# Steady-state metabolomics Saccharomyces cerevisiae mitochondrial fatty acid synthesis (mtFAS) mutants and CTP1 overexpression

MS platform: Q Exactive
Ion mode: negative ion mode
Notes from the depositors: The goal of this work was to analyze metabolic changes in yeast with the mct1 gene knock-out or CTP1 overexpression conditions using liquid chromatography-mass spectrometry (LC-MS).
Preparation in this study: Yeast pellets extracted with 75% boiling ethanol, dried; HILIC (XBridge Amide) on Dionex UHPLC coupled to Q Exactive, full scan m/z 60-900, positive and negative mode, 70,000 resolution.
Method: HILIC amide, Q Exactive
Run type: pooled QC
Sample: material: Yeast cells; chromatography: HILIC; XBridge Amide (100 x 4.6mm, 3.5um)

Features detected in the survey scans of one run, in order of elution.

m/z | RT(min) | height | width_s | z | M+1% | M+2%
169.052 | 2.14 | 6.4e6 | 1 | - | - | -
191.094 | 2.14 | 2.9e6 | 1 | - | - | -
522.284 | 2.15 | 1.4e7 | 4 | 1 | 28 | 4
563.347 | 2.15 | 1.3e7 | 4 | 1 | 25 | 5
771.530 | 2.15 | 1.1e7 | 4 | 1 | 43 | -
506.325 | 2.15 | 7.4e6 | 4 | - | - | -
496.269 | 2.15 | 5.2e6 | 4 | 1 | 26 | -
730.467 | 2.15 | 4.7e6 | 4 | 1 | 40 | -
566.346 | 2.15 | 4.1e6 | 4 | 1 | 29 | -
774.529 | 2.15 | 3.5e6 | 5 | - | - | -
758.498 | 2.15 | 2.9e6 | 5 | 1 | 57 | -
105.046 | 2.15 | 1.5e7 | 1 | - | - | -
150.068 | 2.15 | 1.2e7 | 2 | - | - | -
146.073 | 2.15 | 1.1e7 | 2 | - | - | -
123.057 | 2.15 | 9.0e6 | 2 | - | - | -
90.010 | 2.15 | 9.0e6 | 1 | - | - | -
162.068 | 2.15 | 8.9e6 | 2 | - | - | -
89.015 | 2.15 | 8.7e6 | 2 | - | - | -
189.078 | 2.15 | 7.9e6 | 3 | - | - | -
160.052 | 2.15 | 6.2e6 | 2 | - | - | -
115.031 | 2.15 | 5.7e6 | 3 | - | - | -
82.030 | 2.15 | 5.7e6 | 1 | - | - | -
158.073 | 2.15 | 4.8e6 | 3 | - | - | -
119.062 | 2.15 | 4.5e6 | 3 | - | - | -
174.067 | 2.15 | 4.2e6 | 2 | - | - | -
155.037 | 2.15 | 4.1e6 | 1 | - | - | -
135.057 | 2.15 | 4.1e6 | 1 | - | - | -
201.078 | 2.15 | 3.9e6 | 2 | - | - | -
138.068 | 2.15 | 3.6e6 | 2 | - | - | -
133.060 | 2.15 | 3.1e6 | 2 | - | - | -
203.094 | 2.15 | 2.9e6 | 3 | - | - | -
495.256 | 2.16 | 5.5e6 | 4 | - | - | -
569.273 | 2.18 | 1.3e7 | 5 | 1 | 29 | -
464.278 | 2.18 | 2.8e6 | 4 | - | - | -
580.362 | 2.18 | 1.3e7 | 4 | 1 | 29 | -
407.220 | 2.18 | 7.9e6 | 6 | 1 | 24 | -
452.280 | 2.18 | 4.2e6 | 3 | 1 | 27 | -
554.310 | 2.19 | 4.4e6 | 2 | 1 | 36 | -
150.068 | 2.20 | 7.6e6 | 2 | - | - | -
82.030 | 2.20 | 4.8e6 | 2 | - | - | -
115.031 | 2.21 | 3.5e6 | 2 | - | - | -
169.052 | 2.21 | 3.3e6 | 2 | - | - | -
155.037 | 2.21 | 3.1e6 | 2 | - | - | -
340.140 | 2.22 | 7.7e6 | 10 | 1 | 18 | -
299.140 | 2.23 | 5.6e6 | 11 | - | - | -
554.338 | 2.23 | 3.4e6 | 4 | - | - | -
101.025 | 2.23 | 3.1e6 | 12 | - | - | -
333.111 | 2.25 | 9.0e6 | 1 | 1 | 16 | 28
343.140 | 2.25 | 7.6e6 | 4 | 1 | 22 | -
357.155 | 2.25 | 6.1e6 | 4 | 1 | 19 | -
603.262 | 2.25 | 3.3e6 | 1 | - | - | -
397.060 | 2.25 | 2.8e6 | 1 | - | - | -
136.892 | 2.25 | 5.6e6 | 1 | - | - | -
82.030 | 2.26 | 6.0e6 | 1 | - | - | -
81.046 | 2.26 | 3.5e6 | 1 | - | - | -
116.026 | 2.27 | 1.1e7 | 3 | - | - | -
82.030 | 2.27 | 5.7e6 | 4 | - | - | -
117.046 | 2.27 | 3.1e6 | 3 | - | - | -
146.073 | 2.27 | 9.7e6 | 3 | 1 | 9 | -
90.010 | 2.27 | 9.2e6 | 3 | - | - | -
89.015 | 2.27 | 8.6e6 | 3 | 1 | 7 | -
120.021 | 2.27 | 3.8e6 | 3 | - | - | -
203.094 | 2.27 | 3.3e6 | 3 | - | - | -
130.046 | 2.27 | 3.0e6 | 3 | - | - | -
144.057 | 2.28 | 1.4e7 | 3 | - | - | -
150.068 | 2.28 | 1.3e7 | 3 | - | - | -
162.068 | 2.28 | 9.2e6 | 3 | 1 | 9 | -
189.078 | 2.28 | 7.6e6 | 3 | - | - | -
177.078 | 2.28 | 7.1e6 | 3 | 1 | 8 | -
160.052 | 2.28 | 6.7e6 | 3 | - | - | -
146.036 | 2.28 | 6.6e6 | 3 | - | - | -
187.063 | 2.28 | 6.6e6 | 3 | - | - | -
185.083 | 2.28 | 6.4e6 | 3 | 1 | 15 | -
119.025 | 2.28 | 5.9e6 | 3 | - | - | -
115.031 | 2.28 | 5.7e6 | 3 | - | - | -
155.037 | 2.28 | 5.1e6 | 3 | 1 | 8 | 9
158.073 | 2.28 | 5.0e6 | 3 | - | - | -
174.067 | 2.28 | 4.7e6 | 3 | - | - | -
135.057 | 2.28 | 4.7e6 | 3 | - | - | -
201.078 | 2.28 | 4.6e6 | 3 | 1 | 13 | -
119.062 | 2.28 | 4.6e6 | 3 | - | - | -
138.068 | 2.28 | 4.0e6 | 3 | - | - | -
202.074 | 2.28 | 3.7e6 | 3 | - | - | -
205.073 | 2.28 | 3.3e6 | 7 | - | - | -
143.037 | 2.28 | 3.3e6 | 3 | - | - | -
147.031 | 2.28 | 2.9e6 | 3 | - | - | -
158.036 | 2.28 | 2.9e6 | 3 | - | - | -
164.047 | 2.28 | 2.8e6 | 3 | - | - | -
172.052 | 2.28 | 2.8e6 | 4 | - | - | -
176.083 | 2.28 | 2.8e6 | 3 | - | - | -
182.047 | 2.28 | 2.8e6 | 3 | - | - | -
83.025 | 2.31 | 1.4e7 | 2 | - | - | -
333.111 | 2.31 | 6.0e6 | 3 | 1 | 19 | -
136.892 | 2.31 | 5.6e6 | 1 | - | - | -
82.030 | 2.34 | 5.7e6 | 1 | - | - | -
297.142 | 2.35 | 2.9e6 | 3 | - | - | -
82.030 | 2.36 | 7.8e6 | 1 | - | - | -
110.036 | 2.36 | 4.5e6 | 1 | - | - | -
81.046 | 2.36 | 4.4e6 | 3 | - | - | -
124.052 | 2.36 | 1.5e7 | 3 | - | - | -
